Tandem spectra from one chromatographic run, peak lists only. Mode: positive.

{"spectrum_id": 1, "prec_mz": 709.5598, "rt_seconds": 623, "peaks": [[136.061,4],[175.128,4],[190.904,4],[193.076,5],[339.289,4],[410.128,4],[412.893,4],[419.391,4],[525.357,4],[641.487,6],[641.550,6],[648.049,4],[706.495,8],[706.560,4],[707.404,5],[707.520,7],[707.581,8],[709.567,100]]}

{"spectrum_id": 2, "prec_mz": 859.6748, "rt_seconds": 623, "peaks": [[125.082,5],[286.995,2],[294.994,2],[315.194,3],[365.195,3],[397.281,3],[449.392,2],[498.939,2],[571.060,2],[670.498,4],[755.610,2],[784.622,3],[828.902,3],[829.205,3],[856.658,4],[857.503,2],[857.660,18],[859.685,100]]}

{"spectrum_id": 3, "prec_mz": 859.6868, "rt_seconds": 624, "peaks": [[118.972,3],[129.056,3],[173.079,2],[202.185,2],[213.045,2],[249.116,3],[297.315,3],[310.008,3],[413.180,3],[415.193,3],[419.344,5],[531.019,3],[559.535,5],[744.875,4],[855.656,4],[857.674,10],[858.117,3],[859.686,100]]}

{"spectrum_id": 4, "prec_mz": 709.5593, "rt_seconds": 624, "peaks": [[124.935,7],[166.128,8],[173.078,10],[225.022,7],[240.823,9],[261.128,6],[279.156,5],[421.180,6],[425.768,8],[517.384,7],[579.324,7],[645.985,6],[706.448,6],[706.544,8],[706.985,8],[707.167,7],[707.579,13],[709.566,100]]}

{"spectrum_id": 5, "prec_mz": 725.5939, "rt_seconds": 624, "peaks": [[101.073,7],[197.091,7],[217.107,10],[366.908,5],[445.035,6],[445.254,6],[544.051,6],[590.489,8],[643.929,6],[677.687,7],[685.436,34],[686.437,13],[687.420,5],[692.891,6],[723.189,5],[723.299,7],[723.680,10],[725.588,100]]}

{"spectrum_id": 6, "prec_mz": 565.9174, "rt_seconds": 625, "peaks": [[80.947,59],[149.092,84],[155.184,78],[191.134,62],[194.996,100],[197.228,78],[206.920,78],[208.978,57],[237.119,68],[280.032,81],[282.264,84],[293.111,62],[323.128,70],[327.334,76],[360.145,59],[368.986,76],[419.323,59],[554.941,84]]}

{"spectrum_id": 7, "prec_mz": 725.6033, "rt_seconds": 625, "peaks": [[129.989,14],[253.167,13],[265.132,14],[353.236,16],[355.255,16],[402.196,14],[438.203,26],[448.969,14],[495.272,17],[497.252,16],[506.316,16],[577.524,23],[685.436,100],[686.443,34],[722.490,33],[723.392,16],[723.498,32],[723.587,24]]}

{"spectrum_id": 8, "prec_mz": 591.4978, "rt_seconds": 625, "peaks": [[124.090,6],[141.053,11],[147.118,7],[172.989,6],[186.981,8],[196.064,9],[205.036,6],[233.119,6],[289.089,6],[317.247,8],[364.096,6],[386.895,8],[422.111,6],[424.991,6],[541.477,6],[588.582,7],[589.414,11],[591.495,100]]}

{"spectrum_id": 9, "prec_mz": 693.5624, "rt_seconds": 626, "peaks": [[100.057,5],[153.051,6],[172.075,5],[181.084,5],[235.133,5],[252.961,5],[279.118,5],[325.120,5],[339.163,5],[379.400,6],[390.114,5],[436.312,5],[446.342,5],[626.941,5],[646.940,5],[691.487,11],[691.546,18],[693.560,100]]}

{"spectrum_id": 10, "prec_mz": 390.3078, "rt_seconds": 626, "peaks": [[95.084,3],[195.124,4],[205.117,4],[263.731,5],[264.034,3],[296.148,7],[322.201,4],[325.162,5],[347.153,4],[373.080,3],[388.660,3],[390.307,100]]}

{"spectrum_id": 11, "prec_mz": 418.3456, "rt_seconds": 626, "peaks": [[132.990,61],[155.070,66],[173.075,45],[181.082,43],[215.017,41],[222.196,43],[235.035,39],[262.159,70],[272.978,43],[274.012,39],[312.954,43],[330.083,41],[351.123,45],[359.257,39],[362.752,73],[385.996,48],[416.185,80],[416.327,100]]}

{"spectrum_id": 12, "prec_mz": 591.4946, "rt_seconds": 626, "peaks": [[129.991,8],[241.040,5],[273.018,7],[297.173,6],[310.309,6],[310.963,5],[319.677,7],[335.303,6],[415.364,8],[457.214,8],[515.291,5],[545.909,6],[569.018,7],[576.527,5],[589.389,15],[589.440,7],[589.543,5],[591.496,100]]}

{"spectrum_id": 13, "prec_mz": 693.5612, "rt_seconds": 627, "peaks": [[81.071,6],[99.079,8],[129.986,7],[158.980,8],[237.109,5],[295.142,7],[309.124,11],[351.277,5],[363.183,6],[391.297,7],[553.306,7],[639.067,7],[649.287,6],[685.657,6],[690.508,14],[691.487,9],[691.997,6],[693.566,100]]}

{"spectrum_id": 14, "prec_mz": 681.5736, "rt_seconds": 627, "peaks": [[217.102,55],[258.184,47],[280.885,48],[287.103,53],[296.999,85],[346.991,45],[384.084,41],[390.301,41],[487.317,48],[518.986,43],[529.340,45],[532.037,48],[566.039,52],[602.014,50],[663.454,50],[678.459,43],[679.299,47],[679.544,100]]}

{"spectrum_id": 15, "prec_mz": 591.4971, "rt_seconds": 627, "peaks": [[123.041,7],[145.008,6],[209.061,6],[275.064,10],[279.095,6],[315.192,9],[391.292,6],[438.224,7],[463.263,8],[464.283,8],[528.295,6],[529.991,6],[574.542,7],[589.293,8],[589.410,8],[589.449,7],[589.567,8],[591.497,100]]}

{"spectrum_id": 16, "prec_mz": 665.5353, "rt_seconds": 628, "peaks": [[113.071,4],[131.088,4],[132.083,3],[140.043,4],[184.887,3],[190.096,3],[312.305,4],[327.137,3],[366.150,3],[383.134,3],[607.391,7],[608.386,5],[623.025,3],[662.747,6],[663.326,6],[663.450,9],[663.556,5],[665.534,100]]}

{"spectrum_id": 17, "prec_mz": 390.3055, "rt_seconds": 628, "peaks": [[149.026,4],[165.014,7],[167.994,4],[189.055,6],[193.087,4],[204.011,5],[207.209,6],[271.118,6],[277.104,4],[298.138,5],[305.904,4],[319.222,4],[343.269,4],[349.270,3],[390.310,100]]}

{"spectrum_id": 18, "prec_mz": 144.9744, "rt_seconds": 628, "peaks": [[121.965,100],[123.963,5],[131.962,74],[132.966,6]]}

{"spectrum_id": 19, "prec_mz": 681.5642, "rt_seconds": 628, "peaks": [[103.074,5],[109.102,5],[132.984,5],[179.180,4],[182.989,5],[186.125,5],[237.112,5],[254.108,4],[272.131,5],[361.996,4],[392.300,5],[419.340,4],[461.780,6],[468.298,5],[616.946,5],[678.458,4],[679.550,7],[681.567,100]]}

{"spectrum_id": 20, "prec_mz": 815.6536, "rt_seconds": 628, "peaks": [[117.088,4],[198.090,4],[217.108,6],[297.868,6],[298.872,5],[313.002,5],[388.241,5],[425.165,4],[533.258,4],[620.426,4],[652.374,5],[692.961,4],[733.502,5],[812.220,5],[812.575,6],[813.633,32],[813.825,5],[815.653,100]]}

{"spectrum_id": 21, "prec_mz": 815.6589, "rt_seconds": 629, "peaks": [[141.160,3],[259.139,3],[361.170,3],[384.203,3],[413.256,4],[416.975,4],[468.811,3],[475.208,3],[594.240,6],[603.420,3],[728.527,5],[761.069,3],[796.636,4],[811.611,6],[813.231,4],[813.640,32],[814.051,3],[815.654,100]]}

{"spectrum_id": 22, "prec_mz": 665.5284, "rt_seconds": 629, "peaks": [[87.042,45],[132.990,44],[154.969,45],[181.088,53],[186.129,40],[207.100,42],[299.284,40],[309.158,40],[345.903,52],[352.730,65],[367.214,45],[409.763,66],[496.264,44],[662.538,100],[663.059,48],[663.339,52],[663.445,53],[663.572,45]]}

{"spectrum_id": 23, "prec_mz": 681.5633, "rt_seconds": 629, "peaks": [[115.958,6],[175.037,6],[184.893,13],[232.103,6],[238.958,7],[263.167,8],[267.120,6],[268.173,10],[285.267,8],[290.979,6],[313.127,8],[427.260,7],[478.745,7],[594.426,6],[679.348,12],[679.472,6],[679.607,7],[681.562,100]]}

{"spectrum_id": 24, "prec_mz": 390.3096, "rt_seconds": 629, "peaks": [[156.110,4],[178.901,7],[250.968,3],[275.167,4],[321.167,4],[322.895,4],[330.967,4],[332.975,5],[362.997,3],[390.308,100]]}

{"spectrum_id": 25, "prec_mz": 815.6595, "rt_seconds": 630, "peaks": [[101.070,2],[182.083,2],[235.163,4],[325.171,3],[359.224,3],[513.277,2],[645.546,2],[684.060,2],[729.212,3],[759.508,3],[759.846,2],[767.389,2],[795.224,2],[811.645,3],[812.658,6],[813.638,8],[813.717,3],[815.658,100]]}

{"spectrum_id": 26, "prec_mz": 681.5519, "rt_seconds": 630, "peaks": [[101.073,58],[124.933,51],[183.084,49],[197.074,45],[201.019,53],[251.126,51],[279.193,68],[281.041,51],[327.139,47],[357.133,58],[383.000,53],[443.330,72],[453.004,60],[510.984,49],[607.397,47],[652.461,62],[678.474,87],[679.549,100]]}

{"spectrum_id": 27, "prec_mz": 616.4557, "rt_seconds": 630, "peaks": [[185.886,25],[208.930,23],[229.917,19],[248.986,24],[267.937,33],[274.932,44],[287.951,25],[289.941,18],[291.938,24],[349.961,21],[391.280,17],[413.977,21],[477.976,22],[513.241,17],[540.007,37],[558.012,30],[559.524,25],[616.451,100]]}

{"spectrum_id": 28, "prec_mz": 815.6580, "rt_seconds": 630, "peaks": [[124.952,1],[173.075,1],[181.084,2],[251.121,1],[361.317,1],[394.035,1],[709.566,1],[758.633,1],[775.018,1],[793.544,1],[802.312,1],[811.615,3],[811.692,1],[812.624,5],[813.539,2],[813.652,3],[814.075,2],[815.656,100]]}

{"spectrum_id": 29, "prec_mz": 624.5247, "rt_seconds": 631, "peaks": [[477.990,3],[540.007,6],[622.029,100],[624.522,6]]}

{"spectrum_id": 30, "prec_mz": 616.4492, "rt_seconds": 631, "peaks": [[148.962,14],[212.914,18],[227.926,19],[229.923,17],[267.935,17],[274.927,22],[283.263,19],[283.911,13],[287.951,14],[309.949,18],[329.971,17],[352.930,14],[393.970,39],[413.969,26],[455.989,22],[558.020,30],[613.426,16],[616.452,100]]}

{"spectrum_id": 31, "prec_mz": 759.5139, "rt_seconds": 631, "peaks": [[197.083,4],[216.929,3],[365.202,3],[535.088,3],[723.510,4],[756.605,3],[757.364,4],[757.554,4],[757.614,100]]}
